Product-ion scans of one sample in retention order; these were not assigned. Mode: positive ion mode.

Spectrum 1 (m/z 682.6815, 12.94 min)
200.114=9;210.124=100;211.105=11;228.141=41;455.267=24;473.185=5;555.269=39;556.301=10;571.369=9;654.277=7

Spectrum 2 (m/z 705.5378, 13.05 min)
232.120=11;233.127=4;350.153=67;351.221=13;368.222=10;477.267=23;478.293=4;577.272=100;578.295=24

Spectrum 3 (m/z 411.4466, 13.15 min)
173.082=7;175.118=8;191.113=22;213.111=7;215.130=13;231.221=4;267.126=10;269.158=5;309.178=4;393.298=100;394.270=35

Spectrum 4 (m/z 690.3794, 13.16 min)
232.106=21;336.172=40;350.197=100;351.224=24;368.230=8;462.273=10;463.276=30;477.326=15;503.246=12;563.276=77;564.335=13;576.342=19;577.310=54;578.261=22;653.436=12;670.484=11;671.351=29;672.439=17

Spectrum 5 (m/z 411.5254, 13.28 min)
162.061=4;175.119=6;190.045=15;191.083=20;215.108=9;231.141=12;267.069=5;269.210=6;281.334=5;283.173=22;284.109=5;296.246=5;323.191=7;392.324=13;393.297=100;394.326=27

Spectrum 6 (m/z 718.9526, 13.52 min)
232.135=9;246.154=7;350.206=31;364.191=76;365.172=12;382.130=6;405.282=4;406.206=5;477.267=7;491.244=23;591.294=100;592.316=31;593.310=5;661.394=10;700.410=5;701.439=6;702.663=6

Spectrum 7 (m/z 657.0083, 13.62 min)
313.290=8;415.245=8;639.382=71;640.321=100;641.257=25

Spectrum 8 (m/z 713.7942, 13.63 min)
210.122=9;283.291=6;383.216=5;668.416=41;669.431=10;693.498=9;694.522=17;695.217=11;696.373=100;697.393=42

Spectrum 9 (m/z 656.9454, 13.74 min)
639.439=10;640.316=100;641.269=26

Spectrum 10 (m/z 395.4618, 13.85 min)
241.114=6;251.151=28;252.131=6;253.155=9;265.234=6;269.197=30;271.195=14;283.256=9;293.198=28;294.168=9;297.239=7;307.243=21;311.209=88;312.224=21;325.232=13;376.301=25;377.286=100;378.296=22

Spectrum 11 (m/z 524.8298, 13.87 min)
270.221=5;283.206=9;327.155=49;384.241=4;448.284=4;467.392=4;480.377=5;505.278=5;506.441=11;507.345=100;508.386=34;509.342=37

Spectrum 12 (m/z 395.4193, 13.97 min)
215.191=5;239.105=5;251.062=4;265.141=5;269.143=13;293.167=11;296.355=5;311.200=26;325.173=5;376.355=21;377.260=100;378.388=22

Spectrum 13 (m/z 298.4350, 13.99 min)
100.115=15;111.027=26;133.018=15;136.902=42;191.105=27;207.209=14;241.269=34;250.822=23;252.084=19;253.180=18;254.207=15;260.959=17;261.312=19;270.272=27;273.803=14;278.189=28;279.182=100;282.084=20

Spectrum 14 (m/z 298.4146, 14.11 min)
143.107=27;145.085=31;166.053=28;193.084=30;194.938=22;196.079=38;213.116=20;223.171=40;239.250=29;240.991=25;252.736=100;253.097=28;254.272=27;254.713=18;256.209=31;263.022=51;279.037=37;283.022=40

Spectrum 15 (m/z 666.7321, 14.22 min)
283.296=80;284.330=16;296.360=39;309.236=59;311.313=14;326.351=9;354.393=9;496.305=9;552.165=11;608.400=37;609.285=21;629.387=14;631.571=21;632.659=16;646.607=33;647.594=15;649.652=100;650.671=46

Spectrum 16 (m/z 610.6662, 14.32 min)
268.932=12;284.958=8;355.023=100;356.013=29;357.011=11

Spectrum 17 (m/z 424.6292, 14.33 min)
154.119=5;350.323=17;351.343=5;396.361=7;406.371=100;407.338=34;408.412=5

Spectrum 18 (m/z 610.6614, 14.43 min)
268.968=12;284.957=10;355.022=100;356.023=29;357.023=11

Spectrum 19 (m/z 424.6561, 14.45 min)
239.126=9;240.104=4;296.305=7;350.319=8;351.329=5;396.414=6;405.390=8;406.392=100;407.308=69;408.308=13

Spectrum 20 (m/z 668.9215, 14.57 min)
210.184=10;283.292=100;311.261=87;312.339=24;325.334=12;429.047=26;430.010=23;593.362=48;594.401=27;622.385=11;625.341=38;631.371=18;632.578=17;633.398=13;649.381=14;650.621=86;651.180=10;651.665=47

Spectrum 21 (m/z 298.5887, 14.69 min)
125.112=21;135.110=25;154.021=17;179.147=17;183.116=24;194.186=13;210.178=16;219.241=15;233.084=13;236.147=11;253.056=42;261.928=11;263.116=34;267.181=30;269.178=13;279.116=34;280.189=18;281.105=100

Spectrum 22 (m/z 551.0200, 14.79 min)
283.156=7;298.338=71;299.357=11;341.322=5;535.378=100

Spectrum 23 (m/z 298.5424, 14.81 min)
109.053=29;150.178=40;167.116=26;175.052=16;177.022=26;186.053=47;201.085=31;205.147=23;216.085=24;221.127=17;251.188=96;253.112=46;256.209=31;269.130=25;279.213=100;280.303=29;281.211=32;283.147=44

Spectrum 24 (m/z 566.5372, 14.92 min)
227.055=5;270.041=100;271.032=17;283.220=7;298.336=9;312.304=10;521.473=5;547.291=6;548.536=15;549.313=36;550.353=11;556.291=11

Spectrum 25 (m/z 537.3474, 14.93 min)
197.058=13;253.064=6;255.132=100;256.062=7;257.026=5;282.315=7;310.329=14;436.358=5;469.491=5;479.412=6;491.397=11;497.259=14;517.360=16;518.129=7;518.378=8;519.387=14;520.405=32;521.369=11

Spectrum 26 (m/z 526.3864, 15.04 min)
239.059=5;255.135=5;270.261=6;283.304=4;327.206=84;328.210=7;465.297=6;507.384=11;508.358=11;508.865=7;509.330=100;510.044=5;510.337=24

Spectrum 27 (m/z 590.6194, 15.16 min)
255.240=8;283.275=7;310.298=4;323.294=97;324.284=29;572.622=33;573.327=100;574.320=21;574.998=7

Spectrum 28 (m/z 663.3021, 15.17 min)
255.240=6;283.252=47;284.267=8;336.141=23;405.169=9;406.233=5;449.272=9;489.331=45;490.366=9;495.246=39;496.288=19;549.309=25;550.230=11;551.307=92;552.279=30;607.335=100;608.324=27

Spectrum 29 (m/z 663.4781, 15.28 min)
405.273=5;489.368=13;495.262=32;496.249=20;551.311=96;552.280=32;607.315=100;608.283=32

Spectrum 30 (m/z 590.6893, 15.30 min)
255.257=24;256.254=5;283.314=4;323.288=70;324.337=21;572.177=9;572.519=25;573.310=100;574.132=12;574.414=12;575.014=13

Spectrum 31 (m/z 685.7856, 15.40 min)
196.222=5;349.300=7;384.120=6;405.197=17;418.054=5;428.922=6;430.066=5;430.965=6;493.371=6;494.459=8;515.341=65;580.865=5;640.371=14;641.353=7;658.180=5;667.590=7;668.332=100;669.343=56

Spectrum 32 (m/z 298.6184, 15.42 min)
111.052=17;133.034=66;134.084=12;151.082=16;191.022=49;194.084=13;215.177=13;252.147=20;252.834=36;253.062=24;256.297=17;263.054=100;275.084=63;279.234=45;280.116=82;281.127=92;282.240=19;296.303=13

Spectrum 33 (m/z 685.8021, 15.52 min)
428.949=8;640.327=13;668.357=100;669.340=28;672.610=4;674.692=8;676.336=4

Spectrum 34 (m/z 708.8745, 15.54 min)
552.331=6;607.355=33;608.355=21;663.432=100;664.377=36

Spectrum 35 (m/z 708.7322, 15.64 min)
551.331=6;607.313=34;608.342=16;663.389=100;664.399=35

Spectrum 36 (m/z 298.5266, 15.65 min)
107.145=8;133.042=97;143.082=38;147.992=27;159.174=5;176.905=62;199.021=9;224.240=12;227.990=29;238.084=44;242.053=24;251.022=27;254.175=38;263.053=14;279.171=100;280.999=42;282.039=41;287.303=41

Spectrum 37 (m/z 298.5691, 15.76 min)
109.084=100;111.147=75;121.053=63;132.961=47;136.958=53;173.178=48;218.990=51;230.272=50;243.295=73;254.308=68;263.990=49;267.928=56;270.303=94;277.834=77;278.121=87;279.155=46;280.213=47;281.053=73

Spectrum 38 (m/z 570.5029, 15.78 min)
265.033=5;283.218=5;315.195=4;371.196=100;372.211=21;373.169=4;465.348=5;509.419=4;510.428=5;551.339=4;552.420=11;553.354=70;554.371=16;555.276=4

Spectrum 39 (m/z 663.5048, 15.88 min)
336.140=6;495.266=22;496.274=15;549.300=9;551.312=82;552.320=26;607.326=100;608.301=27

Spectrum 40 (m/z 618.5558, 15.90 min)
227.225=5;255.255=17;269.271=15;281.313=7;283.274=100;284.230=16;499.305=6;599.469=4;600.369=7;601.244=5

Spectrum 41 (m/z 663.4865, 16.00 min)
336.169=9;449.185=5;495.289=30;496.270=14;549.297=17;551.301=87;552.300=31;607.320=100;608.324=30

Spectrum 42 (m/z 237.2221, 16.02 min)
108.075=4;118.055=100;149.976=7;176.987=10;195.034=21

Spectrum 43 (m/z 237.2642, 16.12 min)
108.014=5;118.062=100;150.084=5;177.007=8;195.017=13

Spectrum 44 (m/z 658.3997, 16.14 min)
459.267=7;640.345=100;641.314=39;642.288=10

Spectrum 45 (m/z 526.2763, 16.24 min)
177.069=8;221.060=5;283.157=10;315.301=7;327.157=100;328.164=10;507.300=10;508.383=8;509.282=98;510.293=25

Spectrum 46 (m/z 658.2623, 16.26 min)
459.211=10;640.335=100;641.260=37;642.280=7

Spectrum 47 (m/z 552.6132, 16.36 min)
186.053=13;196.982=7;212.042=6;213.156=10;214.077=6;217.051=6;229.059=63;230.115=10;240.071=7;241.052=17;247.126=10;256.075=83;257.065=100;258.038=22;258.970=6;284.067=6;494.324=10;535.298=9

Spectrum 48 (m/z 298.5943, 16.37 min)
133.138=52;147.052=21;163.116=66;178.114=13;184.083=12;195.040=86;197.084=51;219.178=100;221.084=17;239.169=91;239.928=28;251.147=37;251.959=19;252.931=13;256.241=30;263.116=47;278.802=17;280.252=75

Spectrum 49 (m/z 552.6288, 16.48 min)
186.045=30;213.105=17;214.009=17;229.068=100;229.978=15;241.039=21;256.073=83;257.077=93;258.071=20;298.290=15;312.160=12;327.225=21;480.277=10;485.390=13;534.264=16;535.223=17;536.426=17;537.394=25

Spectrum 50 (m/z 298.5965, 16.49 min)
100.084=11;132.994=16;150.960=9;163.208=12;168.958=8;190.991=19;195.147=19;226.072=28;231.053=8;233.061=38;238.178=41;239.210=13;252.990=24;256.209=59;260.084=19;268.332=8;280.286=100;281.169=41

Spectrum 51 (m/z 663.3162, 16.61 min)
283.318=5;336.161=14;495.259=26;496.269=22;543.296=4;549.258=19;551.294=100;552.200=26;552.389=7;607.329=91;608.324=25;650.890=9

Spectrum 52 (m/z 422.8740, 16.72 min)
134.107=21;148.149=16;239.107=11;296.225=7;322.262=7;336.272=100;337.270=41;338.320=9;350.256=11;351.262=8;377.260=6;405.308=27;406.268=6;407.300=19

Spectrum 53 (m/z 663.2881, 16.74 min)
283.237=4;336.205=18;337.177=4;449.192=6;495.263=38;496.309=17;543.326=7;549.297=24;550.302=6;551.283=100;552.285=34;607.305=100;608.328=38

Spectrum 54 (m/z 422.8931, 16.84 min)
134.126=9;148.135=15;239.124=13;322.189=10;323.262=5;336.266=100;337.265=38;350.279=9;351.289=4;364.305=5;405.299=20;406.387=4;407.287=20

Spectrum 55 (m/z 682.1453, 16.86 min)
233.059=100;291.164=39;309.156=63;425.183=28;447.241=27;471.198=32;483.346=28;500.423=37;505.281=30;540.329=38;561.324=35;579.232=32;614.379=32;628.779=38;657.475=51;658.204=33;664.420=93;673.273=39

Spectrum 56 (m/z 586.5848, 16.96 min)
474.332=73;475.323=30;476.273=5;530.339=100;531.351=32

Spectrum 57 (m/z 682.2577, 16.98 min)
199.173=36;233.095=100;251.136=44;290.971=58;320.397=30;403.359=41;405.263=42;430.751=51;476.804=33;598.331=30;607.335=30;614.287=31;616.355=36;657.024=33;663.384=57;669.972=70;670.353=34;674.260=68

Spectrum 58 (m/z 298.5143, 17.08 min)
129.021=29;133.057=12;166.147=41;233.178=71;235.080=37;237.022=15;238.114=11;240.989=16;245.147=26;252.873=12;254.240=10;262.870=49;263.022=16;268.263=33;270.334=34;279.150=45;280.327=100;281.272=22

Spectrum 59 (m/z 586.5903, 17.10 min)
281.263=16;283.285=10;315.075=5;371.178=10;372.169=7;473.274=6;474.303=88;475.284=34;530.354=100;531.379=29;532.486=5;541.448=4;558.303=5;568.347=11;569.263=9;569.614=5;570.467=8;571.244=5

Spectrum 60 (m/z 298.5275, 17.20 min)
100.116=51;133.147=41;151.018=60;170.054=46;175.024=29;185.116=37;217.210=34;225.772=28;239.022=50;239.991=28;252.167=50;252.783=53;261.240=46;265.147=71;268.334=56;269.303=73;279.073=100;282.303=47

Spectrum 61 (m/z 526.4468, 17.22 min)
177.059=4;270.231=6;283.279=8;315.173=4;327.184=100;328.154=14;507.393=11;508.548=6;509.325=97;510.320=24

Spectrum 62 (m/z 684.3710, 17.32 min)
284.954=5;324.962=6;355.033=25;356.008=7;358.941=7;360.059=5;429.055=100;430.009=30;431.032=9;666.641=15;667.684=6;668.342=9

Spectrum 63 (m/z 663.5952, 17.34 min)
310.314=6;336.177=5;495.270=32;496.239=20;549.282=10;551.284=74;552.293=35;607.356=100;608.301=32;608.452=4

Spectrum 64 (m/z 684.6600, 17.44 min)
268.917=7;355.075=22;356.062=8;358.990=5;429.017=100;430.013=30;431.055=10;666.562=4;668.341=4

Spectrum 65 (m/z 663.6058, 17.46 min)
336.176=8;495.257=30;496.275=20;543.408=7;549.340=8;551.277=90;551.878=5;552.300=33;607.318=100;608.267=27

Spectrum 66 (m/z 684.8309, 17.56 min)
269.000=7;284.998=4;324.919=5;355.049=26;356.052=10;358.977=9;359.925=4;429.027=100;430.045=39;431.017=17;666.665=16;667.715=4;668.352=6

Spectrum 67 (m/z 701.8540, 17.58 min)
241.761=54;309.339=50;356.932=51;358.188=43;407.263=66;442.355=54;483.316=60;503.300=81;519.272=66;541.385=70;616.387=65;654.232=47;654.456=42;655.333=58;679.392=56;683.355=100;689.123=52;689.610=79

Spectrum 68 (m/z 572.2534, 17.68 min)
371.187=23;372.201=6;512.500=100;513.487=37;553.363=22;554.315=8;555.299=5

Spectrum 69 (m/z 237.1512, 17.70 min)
118.058=100;150.045=6;177.002=10;195.024=22

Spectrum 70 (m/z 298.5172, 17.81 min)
123.084=42;133.034=75;195.990=60;198.960=100;213.030=32;245.177=84;250.787=65;251.105=44;252.148=40;252.852=52;254.818=53;257.772=31;271.084=42;274.826=39;279.146=48;280.195=57;281.109=48;294.759=55

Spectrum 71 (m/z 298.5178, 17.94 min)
131.115=22;133.143=29;136.022=20;185.978=52;198.980=44;219.223=19;224.022=20;229.937=30;239.178=18;242.025=28;245.147=40;251.038=24;252.753=41;253.161=36;261.150=28;273.811=44;279.151=100;296.367=19

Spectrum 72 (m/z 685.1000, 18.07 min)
355.051=4;429.049=21;430.043=11;431.013=4;648.612=12;649.667=7;666.685=100;667.606=46;668.344=29;668.591=6;669.314=5

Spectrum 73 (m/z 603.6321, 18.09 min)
179.159=63;189.053=52;255.146=60;269.242=76;342.319=54;348.321=60;503.429=56;522.738=58;562.519=82;570.376=65;582.243=54;584.196=73;584.501=54;585.427=91;585.630=68;586.355=67;587.826=57;599.021=100

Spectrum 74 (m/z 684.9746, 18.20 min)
429.069=18;430.094=6;648.602=9;649.635=6;666.674=100;667.633=49;668.324=38;668.655=6;669.215=7

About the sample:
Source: Fungi
Acquired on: amaZon X
Preparation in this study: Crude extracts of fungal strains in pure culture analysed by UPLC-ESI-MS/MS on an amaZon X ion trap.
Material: crude extract of pure fungal culture
Method: UPLC-ESI-MS/MS, amaZon X
Setting: root endosphere isolate
Study: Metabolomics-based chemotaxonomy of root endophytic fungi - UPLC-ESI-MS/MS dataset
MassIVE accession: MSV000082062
